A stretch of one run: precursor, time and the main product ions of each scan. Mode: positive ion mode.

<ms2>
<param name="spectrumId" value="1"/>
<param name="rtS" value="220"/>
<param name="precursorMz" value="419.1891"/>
<mass_to_charge>97.0284 160.0758 165.0221 285.0808 419.1897</mass_to_charge>
<h>5 16 15 6 100</h>
</ms2>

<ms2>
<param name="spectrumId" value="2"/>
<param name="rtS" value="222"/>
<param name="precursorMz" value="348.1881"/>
<mass_to_charge>84.0810 91.0544 112.1140 119.0507 123.0445 124.0481 129.1380 137.0602 145.0526 159.0697 165.0549 202.1078 221.1270 222.1128 223.1169 224.1196 293.1879 294.1933 303.0500 340.9964</mass_to_charge>
<h>3 2 4 2 100 6 2 5 3 3 17 6 3 84 7 3 28 3 8 2</h>
</ms2>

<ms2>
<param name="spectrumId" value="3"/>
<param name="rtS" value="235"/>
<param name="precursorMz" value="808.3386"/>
<mass_to_charge>135.0795 204.0676 249.1254 251.1400 252.1443 255.2099 295.1293 296.1325 325.1284 337.1197 402.1702 428.1852 454.1610 455.1624 474.2049 486.1863 531.2599 549.2721 550.2759 574.3730 575.2515 576.2514 605.3568 619.2371 620.2443 631.2770 715.3113 732.3256 733.3358 752.4228 758.3018 759.2963 776.3154 777.3157 778.3142 808.3432</mass_to_charge>
<h>7 6 11 40 7 6 23 12 7 9 6 8 30 9 6 12 6 13 6 10 10 6 6 8 7 8 7 20 15 15 7 9 100 56 18 24</h>
</ms2>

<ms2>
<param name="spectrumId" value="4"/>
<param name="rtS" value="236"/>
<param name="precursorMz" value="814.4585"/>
<mass_to_charge>123.0794 135.0814 147.0812 149.0960 161.0976 255.2121 256.2141 273.2227 347.2762 365.2847 383.2942 425.3090 433.2545 435.2765 436.2774 443.3201 545.3467 546.3522 557.3503 572.3670 574.3740 575.3799 576.3786 591.3830 592.3795 605.3682 606.3704 607.3751 616.3822 634.4010 635.3997 752.4272 753.4282 754.4438 812.4424 814.4578</mass_to_charge>
<h>4 56 12 17 4 68 16 12 4 16 7 7 5 68 28 4 12 6 20 4 100 33 6 4 5 76 29 10 4 26 7 23 8 11 22 20</h>
</ms2>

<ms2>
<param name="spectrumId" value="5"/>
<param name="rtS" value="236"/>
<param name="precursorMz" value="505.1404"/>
<mass_to_charge>119.0503 135.0426 145.0281 147.0443 148.0486 163.0400 191.0340 237.0413 243.1150 261.1279 262.1281 307.0778 407.1642 408.1664</mass_to_charge>
<h>10 5 6 100 14 82 10 6 7 65 12 6 24 8</h>
</ms2>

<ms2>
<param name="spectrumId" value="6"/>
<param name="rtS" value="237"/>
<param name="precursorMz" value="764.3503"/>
<mass_to_charge>204.0673 233.1313 239.1420 251.1396 252.1423 253.1469 311.1435 337.1187 357.1490 358.1766 359.1794 369.1463 384.1940 401.1322 410.1741 411.1715 412.1865 442.1987 443.1988 531.2556 532.2725 549.2710 550.2701 575.2514 576.2591 577.2686 607.2749 688.3295 689.3415 714.3152 715.3149 732.3243 733.3279 734.3314 735.3329 764.3513</mass_to_charge>
<h>4 3 2 51 8 2 2 4 2 6 2 3 3 2 16 5 4 7 3 3 3 10 4 13 6 2 4 3 2 5 2 100 45 11 2 13</h>
</ms2>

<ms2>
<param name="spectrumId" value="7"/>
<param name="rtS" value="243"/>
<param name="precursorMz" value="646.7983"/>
<mass_to_charge>85.0285 97.0310 115.0419 127.0394 145.0527 161.1351 255.2101 273.2211 383.3003 412.3201 430.3332 457.2066 457.7062 458.2106 512.2429 512.7458 526.7543 527.2552 527.7614 528.2589 535.7618 536.2625 536.7640 537.2628 556.7717 557.2711 565.7722 566.2729 566.7785 574.3715 592.3857 593.3936 616.7861 617.2900 617.7930 646.7974</mass_to_charge>
<h>5 5 6 7 13 8 6 5 7 6 7 39 22 8 11 5 51 34 19 6 100 66 26 5 11 8 22 22 6 5 24 5 47 42 13 36</h>
</ms2>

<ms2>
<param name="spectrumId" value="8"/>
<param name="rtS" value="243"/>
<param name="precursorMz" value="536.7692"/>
<mass_to_charge>85.0305 97.0295 115.0390 127.0401 131.0872 133.0492 133.1027 145.0501 145.1000 147.1170 149.0956 159.1180 161.1341 162.1357 163.0601 255.2114 256.2150 273.2222 274.2279 414.3376 415.3389 432.3485 433.3538 435.2734 457.2065 457.7084 458.2087 458.7093 479.1374 526.7558 527.2549 527.7637 528.2646 528.7675 529.2672 536.7689</mass_to_charge>
<h>6 7 5 8 3 5 3 15 3 5 4 3 25 4 5 29 5 16 3 32 13 24 6 11 100 58 18 3 3 5 3 80 55 17 3 15</h>
</ms2>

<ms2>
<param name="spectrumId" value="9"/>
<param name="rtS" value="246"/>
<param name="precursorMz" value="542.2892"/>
<mass_to_charge>85.0298 97.0285 115.0387 116.0412 127.0395 133.0492 145.0482 147.1182 159.1159 161.1329 163.0610 255.2104 256.2142 259.0811 273.2262 325.1190 353.1156 377.0882 414.3333 430.3309 431.3438 432.3384 435.2715 448.3478 449.3430 457.2071 457.7078 479.1408 512.2415 526.7573 527.2465 527.7590 535.7622 536.2649 536.7693 539.1169</mass_to_charge>
<h>4 7 4 3 8 3 9 4 4 12 5 11 3 3 7 6 4 3 3 16 5 5 5 8 4 46 13 3 4 5 4 4 100 33 14 3</h>
</ms2>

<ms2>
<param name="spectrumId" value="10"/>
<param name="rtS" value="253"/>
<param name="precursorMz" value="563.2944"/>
<mass_to_charge>85.0300 97.0294 115.0390 121.0646 127.0393 145.0500 161.0977 161.1337 163.0596 165.0925 255.2111 273.2234 412.3191 430.3326 431.3388 435.2744 457.2057 457.7088 458.2105 472.3406 490.3531 491.3558 512.2433 512.7451 517.7471 518.2502 526.7572 527.2573 527.7577 535.7609 536.2633 536.7647 537.2680 545.3488 556.7653 557.2676</mass_to_charge>
<h>4 5 6 10 4 9 6 8 3 3 6 3 5 11 4 5 45 16 5 3 18 7 10 4 3 3 50 18 5 100 38 10 5 3 11 3</h>
</ms2>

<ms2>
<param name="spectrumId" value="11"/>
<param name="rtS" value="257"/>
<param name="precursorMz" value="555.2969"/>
<mass_to_charge>97.0308 127.0383 131.0853 133.0991 145.0478 149.0969 161.1323 163.0625 163.1307 255.2111 273.2208 308.0920 357.2868 395.2418 409.1568 414.3365 415.3416 435.2744 436.2679 456.3480 457.2077 457.7092 458.2089 467.1122 474.3553 475.3603 499.2333 518.7599 519.2518 519.7620 527.7634 528.2652 528.7644 547.3617 548.7719</mass_to_charge>
<h>6 7 9 5 6 13 8 5 4 25 7 3 4 5 5 19 6 7 5 4 39 17 5 4 22 6 4 8 11 3 100 32 7 3 9</h>
</ms2>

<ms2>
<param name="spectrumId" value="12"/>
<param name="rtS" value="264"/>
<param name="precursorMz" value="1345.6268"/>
<mass_to_charge>127.0402 133.0512 145.0464 163.0607 259.0826 273.2231 295.1042 325.1122 383.3333 397.3192 399.3371 401.3427 413.3042 414.3080 415.3217 416.3258 417.3363 418.3398 419.3496 435.2786 437.3611 457.1581 577.3741 578.3740 579.3882 739.4265 871.4684 901.4802 1033.5289</mass_to_charge>
<h>1 1 1 3 1 4 6 3 1 1 1 2 2 1 100 27 11 3 3 2 1 1 10 3 2 1 1 1 1</h>
</ms2>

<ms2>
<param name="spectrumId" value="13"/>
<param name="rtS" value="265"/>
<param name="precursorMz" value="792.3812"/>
<mass_to_charge>204.0679 235.1819 236.1851 279.1717 280.1761 311.1381 325.1240 337.1205 357.1431 369.1469 412.2248 438.2027 439.2103 464.1843 470.2282 471.2353 474.2029 475.2202 506.2290 533.3073 559.2909 560.2959 591.3153 592.3256 603.2838 604.2865 631.2750 635.3078 636.3110 716.3668 717.3672 742.3452 760.3553 761.3585 762.3641 792.3811</mass_to_charge>
<h>11 36 6 58 6 8 6 9 6 18 7 36 8 6 49 14 15 9 10 7 21 11 19 11 19 8 12 15 11 13 7 12 100 66 18 81</h>
</ms2>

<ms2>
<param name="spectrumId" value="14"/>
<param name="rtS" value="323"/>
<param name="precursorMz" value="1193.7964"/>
<mass_to_charge>86.0985 88.0400 116.0704 136.0762 141.1012 143.1184 155.1191 156.1196 183.1152 187.1438 199.1822 200.1403 201.1422 211.1825 228.1347 229.1539 279.1712 341.2255 1163.5343</mass_to_charge>
<h>14 2 15 3 8 3 14 2 11 3 3 100 9 2 34 7 3 8 2</h>
</ms2>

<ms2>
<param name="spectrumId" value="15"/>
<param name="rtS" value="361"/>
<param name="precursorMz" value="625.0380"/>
<mass_to_charge>331.9547 351.9589 393.9712 413.9770 415.9727 455.9865 475.9951 477.9883 540.0073 541.0086 558.0183 622.0290 623.0319</mass_to_charge>
<h>2 1 3 2 2 3 3 5 13 2 5 100 17</h>
</ms2>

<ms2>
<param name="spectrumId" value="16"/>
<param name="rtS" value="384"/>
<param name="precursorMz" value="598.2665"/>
<mass_to_charge>86.0980 95.0862 146.9845 147.1196 164.9946 175.1490 263.2360 264.2432 335.2574 337.2747 338.2784 339.2793 357.2386 481.2320 482.2350 540.3046 541.3071</mass_to_charge>
<h>3 7 11 3 3 3 4 4 11 100 35 4 3 12 4 19 4</h>
</ms2>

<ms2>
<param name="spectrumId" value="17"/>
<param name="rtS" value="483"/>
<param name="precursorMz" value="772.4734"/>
<mass_to_charge>137.0607 203.1807 231.1772 249.1864 250.1871 277.1815 278.1831 295.1894 320.2283 337.2730 351.2195 352.2079 613.3876 613.4486 614.4474 615.4639 631.4520 632.4561 633.4667 754.4733 755.4618 772.4766</mass_to_charge>
<h>17 4 7 23 5 100 23 5 12 16 14 4 6 79 35 6 23 9 5 11 6 10</h>
</ms2>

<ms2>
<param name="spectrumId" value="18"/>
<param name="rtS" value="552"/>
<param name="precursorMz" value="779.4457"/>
<mass_to_charge>137.0590 249.1891 277.1827 278.1833 352.2229 373.2042 499.2224 589.4423 590.4390 635.4423 635.4809 636.4855 653.4397 654.4447 655.4597 671.4492 779.4479</mass_to_charge>
<h>7 8 21 7 6 9 8 7 8 5 7 6 100 45 8 8 96</h>
</ms2>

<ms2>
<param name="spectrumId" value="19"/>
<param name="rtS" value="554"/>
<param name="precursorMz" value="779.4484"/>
<mass_to_charge>148.9989 249.1847 277.1830 317.1731 335.1873 351.2130 373.1978 439.2222 499.2082 589.4473 635.4792 653.4395 654.4444 655.4417 671.4574 776.5621 779.4465</mass_to_charge>
<h>4 4 5 7 7 4 7 5 4 4 4 100 38 12 7 4 82</h>
</ms2>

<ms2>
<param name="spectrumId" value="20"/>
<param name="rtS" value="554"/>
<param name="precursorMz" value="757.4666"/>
<mass_to_charge>137.0601 183.0444 184.0758 203.1812 221.1920 231.1742 241.1605 249.1870 277.1805 278.1817 295.1907 337.2741 338.2811 351.2154 613.4478 614.4481 615.4525 631.4595</mass_to_charge>
<h>24 7 5 6 4 16 5 27 83 19 6 16 6 10 100 48 9 10</h>
</ms2>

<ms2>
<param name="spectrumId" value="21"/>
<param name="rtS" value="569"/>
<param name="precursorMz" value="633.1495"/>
<mass_to_charge>137.0582 357.0686 633.1498</mass_to_charge>
<h>5 5 100</h>
</ms2>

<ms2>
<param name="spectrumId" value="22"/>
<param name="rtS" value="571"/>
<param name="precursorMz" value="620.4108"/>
<mass_to_charge>204.9715 245.9370 269.9368 288.9325 289.9440 290.9291 291.9386 309.9530 311.9493 329.9555 331.9550 333.9509 349.9659 351.9596 353.9595 373.9672 393.9731 394.9682 395.9703 411.9885 413.9775 414.9742 415.9730 455.9870 457.9817 475.9951 477.9900 478.9820 494.0051 497.4196 540.0063 541.0073 558.0160 559.0185 602.0283 620.4109</mass_to_charge>
<h>3 2 3 3 4 3 6 3 3 3 8 5 4 8 7 3 21 2 4 3 14 3 11 21 5 20 34 4 3 3 100 10 38 5 3 29</h>
</ms2>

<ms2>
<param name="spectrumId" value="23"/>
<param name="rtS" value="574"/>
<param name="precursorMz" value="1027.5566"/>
<mass_to_charge>681.3497 959.5699 960.5714 961.5823</mass_to_charge>
<h>5 100 42 12</h>
</ms2>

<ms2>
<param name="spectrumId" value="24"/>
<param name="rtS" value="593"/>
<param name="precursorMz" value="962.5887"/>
<mass_to_charge>681.3437 683.3562 736.5292 737.5435 799.5285 962.5900</mass_to_charge>
<h>9 9 18 3 3 100</h>
</ms2>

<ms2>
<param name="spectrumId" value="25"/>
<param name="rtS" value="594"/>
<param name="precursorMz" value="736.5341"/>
<mass_to_charge>482.3113 736.5345</mass_to_charge>
<h>1 100</h>
</ms2>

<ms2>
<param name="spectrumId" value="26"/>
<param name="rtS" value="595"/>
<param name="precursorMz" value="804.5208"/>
<mass_to_charge>736.5334 737.5379 738.5447 758.5226 801.0364</mass_to_charge>
<h>100 48 16 5 4</h>
</ms2>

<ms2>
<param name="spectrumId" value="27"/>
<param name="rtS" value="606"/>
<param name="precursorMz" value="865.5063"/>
<mass_to_charge>519.2935 520.3035 559.2897 797.5182 798.5210 799.5260 800.5261 819.5007 820.5089</mass_to_charge>
<h>12 3 4 100 64 16 3 4 2</h>
</ms2>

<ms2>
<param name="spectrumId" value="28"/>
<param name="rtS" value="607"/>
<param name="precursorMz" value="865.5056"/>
<mass_to_charge>519.2946 520.2961 559.2794 560.2970 797.5186 798.5208 799.5262 800.5248 819.4998 820.5213</mass_to_charge>
<h>13 5 4 2 100 58 14 6 4 3</h>
</ms2>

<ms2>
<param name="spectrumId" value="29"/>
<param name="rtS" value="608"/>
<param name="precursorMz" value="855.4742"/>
<mass_to_charge>295.8998 519.2947 720.5299 797.5167 798.5200 799.5226</mass_to_charge>
<h>5 16 5 100 63 13</h>
</ms2>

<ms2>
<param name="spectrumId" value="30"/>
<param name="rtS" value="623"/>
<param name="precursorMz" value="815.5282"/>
<mass_to_charge>216.9245 377.2686 815.5291</mass_to_charge>
<h>5 7 100</h>
</ms2>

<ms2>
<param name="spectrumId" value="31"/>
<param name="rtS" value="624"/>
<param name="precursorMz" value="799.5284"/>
<mass_to_charge>226.9517 519.2904 521.3087 617.4487 675.5131 741.4578 799.5344</mass_to_charge>
<h>5 8 8 5 6 6 100</h>
</ms2>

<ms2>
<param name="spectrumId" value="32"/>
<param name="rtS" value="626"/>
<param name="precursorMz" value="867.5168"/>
<mass_to_charge>521.3046 522.3045 799.5307 800.5345 801.5440</mass_to_charge>
<h>5 4 100 55 15</h>
</ms2>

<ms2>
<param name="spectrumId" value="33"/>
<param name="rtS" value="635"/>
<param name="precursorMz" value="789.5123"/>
<mass_to_charge>184.0761 206.8977 216.9249 284.8149 446.7176 533.2690 534.2735 613.4937 789.5127</mass_to_charge>
<h>9 5 5 6 5 15 7 7 100</h>
</ms2>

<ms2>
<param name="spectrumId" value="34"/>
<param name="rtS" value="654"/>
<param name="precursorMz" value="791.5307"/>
<mass_to_charge>216.9214 218.9187 317.8755 511.2946 512.2888 535.2886 615.5091 789.5347 791.5284</mass_to_charge>
<h>4 5 6 9 4 13 5 7 100</h>
</ms2>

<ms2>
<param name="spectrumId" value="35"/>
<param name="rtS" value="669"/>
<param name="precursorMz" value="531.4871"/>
<mass_to_charge>90.9802 158.9660 195.9727 226.9519 531.4894</mass_to_charge>
<h>8 8 4 12 100</h>
</ms2>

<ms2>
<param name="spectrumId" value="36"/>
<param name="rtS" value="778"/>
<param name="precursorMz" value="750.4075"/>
<mass_to_charge>200.9550 226.9513 295.8955 317.8723 544.9120 709.3818 710.3853 711.3788 712.3844 713.3945</mass_to_charge>
<h>4 5 5 6 4 100 50 52 18 6</h>
</ms2>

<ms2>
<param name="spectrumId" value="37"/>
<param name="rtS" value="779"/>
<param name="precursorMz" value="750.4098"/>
<mass_to_charge>149.0031 226.9545 317.8804 368.9486 476.9241 693.3582 709.3815 710.3835 711.3814 712.3848 713.3894</mass_to_charge>
<h>3 4 3 4 3 3 100 57 50 23 5</h>
</ms2>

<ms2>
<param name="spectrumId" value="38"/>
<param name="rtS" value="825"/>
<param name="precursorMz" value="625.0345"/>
<mass_to_charge>331.9552 393.9709 413.9780 415.9731 455.9886 475.9938 477.9894 540.0061 541.0092 558.0178 622.0291 623.0317</mass_to_charge>
<h>1 2 2 2 2 3 4 11 1 4 100 18</h>
</ms2>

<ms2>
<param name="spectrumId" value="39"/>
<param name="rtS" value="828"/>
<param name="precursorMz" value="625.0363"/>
<mass_to_charge>331.9536 351.9606 393.9712 413.9771 415.9745 455.9892 475.9948 477.9896 540.0065 541.0089 558.0164 622.0286 623.0314</mass_to_charge>
<h>1 1 3 2 2 2 3 4 11 2 5 100 18</h>
</ms2>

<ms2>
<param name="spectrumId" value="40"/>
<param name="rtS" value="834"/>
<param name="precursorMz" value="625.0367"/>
<mass_to_charge>331.9543 351.9599 393.9709 413.9780 415.9732 455.9869 475.9943 477.9893 540.0065 541.0079 558.0166 622.0291 623.0320</mass_to_charge>
<h>1 1 3 2 2 2 2 5 11 2 4 100 18</h>
</ms2>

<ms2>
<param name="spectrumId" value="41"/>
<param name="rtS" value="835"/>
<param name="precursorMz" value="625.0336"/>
<mass_to_charge>331.9537 393.9703 413.9769 415.9745 455.9885 475.9943 477.9898 540.0065 541.0093 558.0178 622.0291 623.0325</mass_to_charge>
<h>2 2 1 2 2 2 4 12 1 4 100 18</h>
</ms2>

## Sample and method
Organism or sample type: Solanum lycopersicum
Acquired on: maXis
Method: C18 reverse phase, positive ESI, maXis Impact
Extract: ethanol-water (19:1)
Organic: yes
Treatment: fresh
Setting: Home Garden
Material: tomato fruit
Strain: cherry tomato
Dataset: Sytem wide MS class 2018 Food group 2 tomato
Repository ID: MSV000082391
